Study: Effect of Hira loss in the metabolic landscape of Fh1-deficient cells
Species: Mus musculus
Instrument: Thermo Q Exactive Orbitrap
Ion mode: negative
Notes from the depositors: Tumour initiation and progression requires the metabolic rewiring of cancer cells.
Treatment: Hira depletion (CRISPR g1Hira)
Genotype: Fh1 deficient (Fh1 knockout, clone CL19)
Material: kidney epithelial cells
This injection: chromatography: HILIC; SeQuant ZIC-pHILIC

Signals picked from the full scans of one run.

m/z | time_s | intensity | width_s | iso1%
101.061 | 25 | 2.0e6 | 15 | -
101.061 | 34 | 2.0e6 | 11 | -
172.958 | 47 | 1.6e6 | 59 | -
170.997 | 53 | 1.4e6 | 44 | -
101.061 | 69 | 1.9e6 | 36 | -
170.997 | 72 | 1.8e6 | 20 | 3
139.007 | 72 | 1.4e6 | 6 | -
885.552 | 75 | 2.3e6 | 9 | 52
747.520 | 75 | 2.0e6 | 10 | 76
883.536 | 75 | 1.2e6 | 9 | 51
473.284 | 76 | 8.6e6 | 8 | 31
655.423 | 77 | 2.0e6 | 9 | 41
325.185 | 79 | 1.7e6 | 8 | 17
746.514 | 79 | 1.4e6 | 15 | -
298.944 | 80 | 1.5e7 | 6 | 5
283.265 | 80 | 7.1e6 | 9 | 19
265.149 | 80 | 4.1e6 | 8 | 12
311.169 | 80 | 2.0e6 | 8 | 19
722.515 | 80 | 1.8e6 | 16 | 40
255.234 | 81 | 8.5e6 | 9 | 17
818.557 | 81 | 4.0e6 | 19 | 44
281.249 | 81 | 2.8e6 | 12 | 18
790.526 | 81 | 2.2e6 | 16 | 52
253.218 | 81 | 1.6e6 | 9 | 17
388.157 | 83 | 7.3e6 | 14 | 25
293.177 | 83 | 5.9e6 | 8 | 18
277.182 | 83 | 3.3e6 | 7 | 18
792.542 | 84 | 4.5e6 | 19 | 48
395.245 | 86 | 2.4e7 | 10 | 25
820.572 | 87 | 3.0e6 | 18 | 47
353.050 | 87 | 1.9e6 | 7 | 23
846.588 | 87 | 1.5e6 | 20 | 46
393.229 | 87 | 1.4e6 | 10 | 25
458.241 | 87 | 1.2e6 | 12 | 25
339.182 | 91 | 2.8e6 | 8 | 20
238.109 | 92 | 2.6e6 | 13 | 13
143.108 | 92 | 2.2e6 | 116 | -
237.125 | 94 | 4.4e6 | 13 | 13
129.056 | 95 | 8.5e6 | 5 | 7
190.055 | 95 | 6.8e6 | 5 | -
220.065 | 95 | 3.3e6 | 3 | -
236.093 | 95 | 3.2e6 | 6 | -
188.093 | 95 | 1.8e6 | 3 | -
199.061 | 95 | 1.6e6 | 6 | -
174.060 | 95 | 1.5e6 | 3 | -
173.046 | 96 | 1.4e6 | 20 | 11
157.051 | 96 | 1.3e6 | 22 | -
310.130 | 96 | 1.2e6 | 8 | 18
183.083 | 97 | 3.4e8 | 8 | 10
182.076 | 97 | 1.3e7 | 8 | -
139.093 | 97 | 8.0e6 | 7 | 8
367.173 | 97 | 3.4e6 | 5 | 24
178.051 | 97 | 2.9e6 | 8 | 13
184.062 | 97 | 2.0e6 | 21 | 9
215.057 | 97 | 1.1e6 | 21 | -
140.072 | 98 | 4.0e6 | 15 | -
147.030 | 99 | 1.4e6 | 20 | 9
402.194 | 101 | 2.4e6 | 7 | 19
218.104 | 102 | 3.8e7 | 9 | 9
437.215 | 102 | 2.1e6 | 7 | 19
166.055 | 104 | 1.5e7 | 31 | -
353.050 | 104 | 1.5e6 | 31 | 20
101.061 | 105 | 1.8e6 | 10 | -
169.099 | 107 | 3.3e6 | 20 | 9
140.072 | 110 | 3.2e6 | 9 | -
170.997 | 110 | 2.0e6 | 10 | -
94.981 | 111 | 3.0e6 | 78 | -
190.072 | 111 | 2.2e6 | 9 | 8
139.007 | 111 | 1.8e6 | 21 | -
75.008 | 111 | 1.3e6 | 6 | -
170.997 | 114 | 2.0e6 | 19 | 5
157.124 | 117 | 1.8e6 | 7 | -
75.009 | 118 | 3.3e7 | 3 | 2
172.958 | 118 | 1.7e6 | 27 | -
75.009 | 119 | 4.5e7 | 7 | 2
101.061 | 119 | 1.9e6 | 8 | -
93.035 | 119 | 1.2e6 | 19 | -
157.124 | 121 | 1.8e6 | 5 | -
75.009 | 123 | 5.6e7 | 3 | -
93.035 | 124 | 1.1e6 | 5 | -
75.009 | 126 | 7.2e7 | 5 | 2
157.124 | 128 | 1.8e6 | 7 | -
75.009 | 131 | 7.3e7 | 6 | 2
101.061 | 131 | 2.2e6 | 12 | -
248.974 | 131 | 1.5e6 | 76 | -
75.009 | 133 | 6.3e7 | 6 | 3
75.009 | 139 | 5.4e7 | 7 | 2
101.061 | 140 | 2.2e6 | 16 | -
157.124 | 140 | 2.0e6 | 13 | -
143.108 | 140 | 1.9e6 | 7 | -
93.035 | 140 | 1.3e6 | 9 | -
75.009 | 141 | 5.1e7 | 7 | 2
171.139 | 141 | 1.5e6 | 113 | -
188.987 | 141 | 1.1e6 | 6 | 6
143.108 | 145 | 2.0e6 | 114 | 10
157.124 | 146 | 1.9e6 | 91 | -
255.234 | 146 | 1.5e6 | 27 | 17
93.035 | 146 | 1.3e6 | 14 | -
75.009 | 147 | 1.8e7 | 5 | -
75.009 | 148 | 1.4e7 | 5 | -
129.056 | 148 | 2.1e6 | 8 | 6
171.139 | 148 | 1.5e6 | 29 | -
213.056 | 151 | 2.6e6 | 8 | 13
239.141 | 151 | 1.6e6 | 33 | 12
166.055 | 153 | 1.2e7 | 14 | -
238.109 | 153 | 2.4e6 | 23 | 13
154.088 | 153 | 1.3e6 | 7 | 8
237.125 | 154 | 8.8e6 | 6 | 13
333.078 | 154 | 2.8e6 | 5 | -
171.067 | 154 | 2.6e6 | 3 | -
241.072 | 154 | 2.2e6 | 6 | 11
556.327 | 154 | 1.3e6 | 5 | -
225.077 | 154 | 1.1e6 | 8 | -
183.083 | 155 | 7.2e8 | 3 | 9
353.050 | 155 | 6.5e7 | 3 | 22
182.076 | 155 | 2.9e7 | 3 | -
139.093 | 155 | 1.6e7 | 3 | -
178.051 | 155 | 6.2e6 | 3 | 7
157.051 | 155 | 2.9e6 | 5 | -
121.030 | 155 | 2.9e6 | 5 | 6
101.061 | 155 | 2.5e6 | 8 | -
199.061 | 155 | 2.4e6 | 5 | 9
121.041 | 155 | 2.3e6 | 3 | -
115.040 | 155 | 1.9e6 | 5 | -
87.045 | 155 | 1.4e6 | 38 | -
155.035 | 155 | 1.4e6 | 5 | -
106.041 | 155 | 1.2e6 | 5 | -
394.171 | 155 | 1.2e6 | 3 | -
143.035 | 156 | 1.9e6 | 5 | -
168.067 | 160 | 7.9e6 | 7 | 9
89.024 | 172 | 4.9e6 | 8 | -
437.215 | 173 | 3.5e6 | 7 | 21
281.100 | 173 | 2.8e6 | 9 | 9
101.061 | 173 | 2.0e6 | 10 | -
218.104 | 174 | 3.1e7 | 9 | 10
87.009 | 175 | 9.8e6 | 12 | 3
347.147 | 175 | 1.3e6 | 12 | 15
101.061 | 179 | 2.1e6 | 36 | -
139.007 | 181 | 1.4e6 | 30 | -
190.072 | 187 | 3.2e6 | 9 | 7
139.007 | 187 | 1.4e6 | 7 | -
166.018 | 189 | 6.9e6 | 8 | 4
89.024 | 190 | 2.2e7 | 5 | -
93.035 | 194 | 1.2e6 | 16 | 8
160.062 | 195 | 1.4e6 | 12 | 7
89.024 | 196 | 4.7e7 | 6 | -
112.052 | 197 | 1.2e6 | 6 | -
115.077 | 199 | 2.5e6 | 38 | -
221.013 | 201 | 2.1e6 | 8 | -
187.042 | 204 | 5.4e7 | 10 | 6
90.028 | 204 | 4.2e6 | 13 | -
139.007 | 204 | 1.8e6 | 16 | -
130.087 | 204 | 1.5e6 | 10 | -
89.024 | 205 | 1.3e8 | 12 | 0
186.046 | 205 | 1.3e7 | 10 | 2
302.001 | 206 | 2.6e6 | 48 | -
270.976 | 206 | 1.6e6 | 10 | -
288.987 | 206 | 1.3e6 | 9 | 11
170.997 | 208 | 2.7e6 | 50 | 5
139.007 | 208 | 2.7e6 | 7 | -
164.072 | 209 | 5.3e7 | 9 | 9
338.038 | 209 | 1.6e6 | 9 | 11
140.072 | 209 | 1.4e6 | 17 | -
135.067 | 210 | 1.1e6 | 5 | -
135.067 | 213 | 2.0e6 | 8 | 6
146.046 | 217 | 2.4e6 | 20 | 6
94.981 | 220 | 3.2e6 | 16 | -
101.061 | 230 | 2.0e6 | 21 | -
146.966 | 231 | 1.8e6 | 9 | -
93.035 | 232 | 1.1e6 | 22 | -
131.091 | 233 | 2.1e6 | 13 | -
101.061 | 234 | 2.0e6 | 12 | -
130.087 | 238 | 6.3e7 | 13 | 6
91.022 | 239 | 1.8e6 | 13 | -
128.030 | 239 | 1.6e6 | 7 | -
128.040 | 239 | 1.6e6 | 15 | -
217.083 | 241 | 6.4e6 | 15 | 8
128.036 | 242 | 2.6e8 | 15 | 6
257.079 | 242 | 4.0e6 | 12 | 12
302.001 | 242 | 3.5e6 | 20 | -
339.124 | 242 | 2.0e6 | 18 | 13
176.057 | 242 | 1.5e6 | 15 | 8
279.060 | 242 | 1.3e6 | 16 | 10
111.020 | 243 | 1.2e6 | 7 | -
155.010 | 245 | 1.5e6 | 14 | -
89.024 | 246 | 2.8e6 | 15 | -
157.124 | 246 | 1.9e6 | 28 | -
115.077 | 247 | 2.3e6 | 15 | -
111.020 | 247 | 1.2e6 | 7 | 3
171.139 | 255 | 1.5e6 | 127 | -
187.073 | 258 | 2.3e6 | 16 | 8
131.091 | 260 | 3.9e6 | 14 | 3
115.077 | 260 | 2.4e6 | 159 | -
237.125 | 260 | 2.2e6 | 41 | -
101.061 | 260 | 2.1e6 | 35 | -
143.108 | 260 | 1.7e6 | 34 | -
115.004 | 261 | 4.6e6 | 15 | 4
146.046 | 262 | 2.0e7 | 21 | 5
139.007 | 263 | 1.9e6 | 15 | -
139.007 | 271 | 2.4e6 | 7 | -
124.992 | 271 | 2.3e6 | 15 | 2
157.124 | 274 | 1.7e6 | 9 | -
148.044 | 275 | 1.9e7 | 14 | 5
189.041 | 275 | 2.2e6 | 17 | 8
140.072 | 275 | 1.3e6 | 107 | 9
322.010 | 276 | 3.6e6 | 15 | -
170.997 | 276 | 3.1e6 | 77 | -
139.007 | 276 | 2.8e6 | 60 | 3
157.124 | 285 | 1.8e6 | 34 | -
101.061 | 288 | 2.0e6 | 13 | -
203.083 | 295 | 1.1e7 | 15 | 12
93.035 | 295 | 1.1e6 | 46 | -
157.026 | 304 | 1.9e6 | 23 | 6
151.026 | 311 | 4.4e6 | 18 | 5
101.061 | 317 | 2.0e6 | 7 | -
93.035 | 319 | 1.1e6 | 6 | -
116.072 | 337 | 2.9e7 | 20 | 5
101.061 | 337 | 2.1e6 | 17 | -
93.035 | 337 | 1.2e6 | 17 | -
94.981 | 338 | 3.2e6 | 121 | -
91.022 | 338 | 1.8e6 | 156 | -
143.108 | 338 | 1.8e6 | 54 | -
171.139 | 338 | 1.4e6 | 140 | -
124.122 | 339 | 1.0e7 | 20 | 6
172.958 | 339 | 2.6e6 | 43 | -
139.007 | 339 | 2.3e6 | 20 | -
157.124 | 339 | 1.9e6 | 39 | -
101.061 | 340 | 2.1e6 | 9 | -
170.997 | 351 | 2.3e6 | 36 | -
93.035 | 354 | 1.2e6 | 16 | -
139.007 | 355 | 2.3e6 | 18 | -
151.061 | 357 | 3.3e6 | 14 | 6
170.997 | 358 | 2.8e6 | 26 | -
101.061 | 358 | 2.0e6 | 16 | -
157.124 | 358 | 1.8e6 | 11 | -
114.056 | 365 | 2.8e6 | 18 | 6
101.061 | 369 | 1.9e6 | 7 | -
101.061 | 375 | 2.0e6 | 6 | -
166.055 | 379 | 1.3e7 | 249 | -
80.917 | 380 | 3.2e6 | 29 | -
157.124 | 380 | 1.8e6 | 35 | -
135.030 | 380 | 1.7e6 | 16 | -
252.885 | 381 | 2.8e6 | 28 | -
78.919 | 382 | 2.9e6 | 29 | -
94.981 | 382 | 2.8e6 | 23 | -
254.883 | 383 | 3.0e6 | 28 | -
101.061 | 383 | 2.0e6 | 7 | -
143.108 | 387 | 1.7e6 | 91 | -
94.981 | 389 | 2.7e6 | 31 | -
98.967 | 394 | 1.2e6 | 6 | -
258.983 | 396 | 3.0e6 | 13 | 6
96.970 | 402 | 8.6e6 | 9 | -
157.124 | 406 | 1.7e6 | 31 | -
132.868 | 406 | 1.6e6 | 54 | -
89.024 | 409 | 2.7e6 | 9 | -
367.106 | 412 | 1.6e7 | 17 | 14
96.970 | 412 | 1.4e7 | 10 | -
179.056 | 412 | 5.7e6 | 21 | 7
366.110 | 412 | 4.4e6 | 17 | -
215.033 | 414 | 1.2e8 | 23 | 7
101.061 | 417 | 1.4e6 | 28 | -
283.030 | 418 | 5.8e6 | 27 | 5
361.008 | 418 | 3.3e6 | 24 | 14
282.034 | 418 | 1.5e6 | 23 | -
135.030 | 419 | 2.4e6 | 32 | -
166.055 | 422 | 4.4e6 | 7 | -
319.007 | 422 | 3.3e6 | 22 | 15
417.181 | 422 | 1.3e6 | 37 | -
96.970 | 423 | 1.7e7 | 7 | -
98.967 | 423 | 6.3e6 | 23 | -
139.007 | 423 | 2.3e6 | 5 | -
180.067 | 424 | 1.3e7 | 28 | 9
208.935 | 426 | 1.3e7 | 20 | -
210.932 | 426 | 5.5e6 | 20 | -
286.913 | 426 | 2.7e6 | 21 | -
139.007 | 426 | 2.3e6 | 10 | -
209.935 | 426 | 1.3e6 | 20 | 10
216.044 | 426 | 1.2e6 | 15 | -
246.058 | 427 | 1.3e7 | 63 | 7
169.099 | 430 | 3.5e6 | 23 | 8
94.981 | 430 | 1.6e6 | 17 | -
119.035 | 431 | 1.4e6 | 8 | -
312.909 | 432 | 1.8e6 | 23 | 24
196.065 | 433 | 1.7e6 | 58 | -
330.920 | 433 | 1.6e6 | 23 | 26
96.970 | 434 | 1.9e7 | 7 | -
98.967 | 434 | 7.2e6 | 12 | -
96.970 | 438 | 1.9e7 | 6 | -
157.037 | 438 | 6.6e6 | 13 | 4
105.019 | 438 | 1.2e6 | 8 | -
135.030 | 443 | 2.5e6 | 19 | -
75.009 | 443 | 1.3e6 | 5 | -
89.024 | 445 | 3.3e6 | 43 | -
128.036 | 446 | 7.1e6 | 12 | 5
135.030 | 447 | 2.5e6 | 13 | -
117.019 | 450 | 2.1e6 | 14 | -
158.082 | 452 | 2.1e6 | 17 | -
96.970 | 453 | 2.7e7 | 15 | 1
128.036 | 453 | 1.1e7 | 7 | -
105.019 | 457 | 4.8e6 | 15 | -
89.024 | 457 | 3.1e6 | 9 | -
96.970 | 458 | 2.5e7 | 8 | -
116.035 | 458 | 1.5e6 | 20 | 5
130.036 | 458 | 1.5e6 | 14 | -
117.019 | 460 | 2.8e6 | 13 | -
129.033 | 465 | 3.6e7 | 22 | 4
133.052 | 465 | 2.9e7 | 21 | 0
96.970 | 465 | 2.5e7 | 10 | -
128.036 | 465 | 1.7e7 | 15 | 5
119.035 | 465 | 9.4e6 | 28 | 5
105.019 | 465 | 5.8e6 | 8 | 4
192.067 | 465 | 3.1e6 | 21 | 11
117.019 | 465 | 3.0e6 | 8 | 5
183.083 | 465 | 2.5e6 | 24 | 11
116.035 | 465 | 1.6e6 | 13 | -
160.062 | 465 | 1.5e6 | 26 | 8
146.046 | 465 | 1.3e6 | 19 | 8
158.082 | 466 | 2.1e6 | 16 | -
88.004 | 466 | 1.3e6 | 23 | -
105.019 | 467 | 5.1e6 | 6 | 4
285.046 | 468 | 9.4e6 | 5 | 4
208.935 | 468 | 5.9e6 | 6 | -
284.050 | 468 | 2.3e6 | 5 | -
210.932 | 468 | 2.3e6 | 6 | -
286.913 | 468 | 1.6e6 | 5 | -
207.068 | 468 | 1.4e6 | 22 | -
217.049 | 469 | 8.0e7 | 21 | 7
165.041 | 469 | 1.3e6 | 8 | -
181.072 | 470 | 1.1e7 | 34 | 7
371.137 | 470 | 6.6e6 | 10 | 15
135.030 | 470 | 3.3e6 | 10 | 4
370.141 | 470 | 1.7e6 | 9 | -
75.009 | 470 | 1.5e6 | 28 | -
134.895 | 472 | 2.5e6 | 9 | -
130.087 | 472 | 1.2e6 | 7 | -
94.981 | 473 | 2.7e6 | 7 | -
115.077 | 473 | 2.3e6 | 51 | 9
101.061 | 473 | 2.1e6 | 10 | -
157.124 | 473 | 1.9e6 | 40 | -
143.108 | 473 | 1.7e6 | 96 | -
167.021 | 481 | 5.3e6 | 9 | 5
94.981 | 487 | 2.9e6 | 33 | -
166.055 | 489 | 1.5e7 | 75 | -
139.007 | 491 | 2.8e6 | 21 | -
139.007 | 498 | 3.9e6 | 7 | -
245.044 | 499 | 1.6e7 | 12 | 7
101.024 | 501 | 1.5e6 | 12 | -
89.024 | 503 | 5.7e6 | 15 | -
101.061 | 503 | 2.0e6 | 15 | -
139.007 | 504 | 4.4e6 | 13 | -
369.122 | 504 | 4.4e6 | 40 | -
94.981 | 505 | 3.0e6 | 30 | -
113.025 | 505 | 2.6e6 | 14 | -
359.121 | 508 | 2.7e6 | 20 | 14
101.061 | 508 | 2.0e6 | 8 | -
71.014 | 508 | 1.6e6 | 13 | -
89.024 | 509 | 6.8e6 | 13 | -
91.022 | 509 | 1.8e6 | 54 | -
179.056 | 510 | 7.6e6 | 42 | 6
140.072 | 510 | 2.5e6 | 41 | -
349.162 | 510 | 2.4e6 | 34 | -
119.035 | 510 | 2.1e6 | 17 | -
283.030 | 510 | 1.7e6 | 27 | 7
361.008 | 511 | 1.4e6 | 38 | 17
170.997 | 519 | 3.1e6 | 68 | 4
72.009 | 519 | 1.6e6 | 15 | -
93.035 | 519 | 1.2e6 | 76 | -
118.051 | 520 | 9.1e7 | 15 | 4
298.115 | 520 | 7.3e7 | 15 | 11
367.106 | 520 | 4.7e7 | 28 | 13
547.170 | 520 | 5.7e6 | 27 | -
306.101 | 520 | 5.4e6 | 12 | 13
139.007 | 520 | 4.6e6 | 21 | -
242.052 | 520 | 2.2e6 | 43 | 7
305.105 | 520 | 1.2e6 | 14 | -
366.110 | 521 | 1.2e7 | 28 | -
140.072 | 521 | 2.9e6 | 28 | -
546.174 | 521 | 1.5e6 | 25 | -
131.046 | 521 | 1.3e6 | 15 | -
115.077 | 523 | 2.1e6 | 7 | -
215.033 | 524 | 8.4e7 | 5 | 7
171.007 | 524 | 3.4e6 | 12 | -
96.970 | 524 | 1.8e6 | 15 | -
89.024 | 525 | 6.7e6 | 9 | 4
101.024 | 525 | 2.2e6 | 30 | -
119.035 | 525 | 1.9e6 | 5 | -
101.061 | 527 | 2.0e6 | 21 | -
548.174 | 527 | 1.2e6 | 27 | 24
195.051 | 528 | 8.0e6 | 20 | 7
89.024 | 528 | 6.6e6 | 6 | -
113.025 | 528 | 3.3e6 | 28 | 6
71.014 | 528 | 1.8e6 | 9 | -
119.035 | 529 | 2.2e6 | 17 | -
143.035 | 529 | 1.6e6 | 55 | -
126.003 | 532 | 5.8e6 | 5 | -
171.007 | 533 | 4.6e6 | 9 | -
157.124 | 534 | 1.9e6 | 56 | -
101.061 | 535 | 2.0e6 | 13 | 8
130.051 | 535 | 1.4e6 | 6 | 8
304.071 | 536 | 9.9e6 | 17 | -
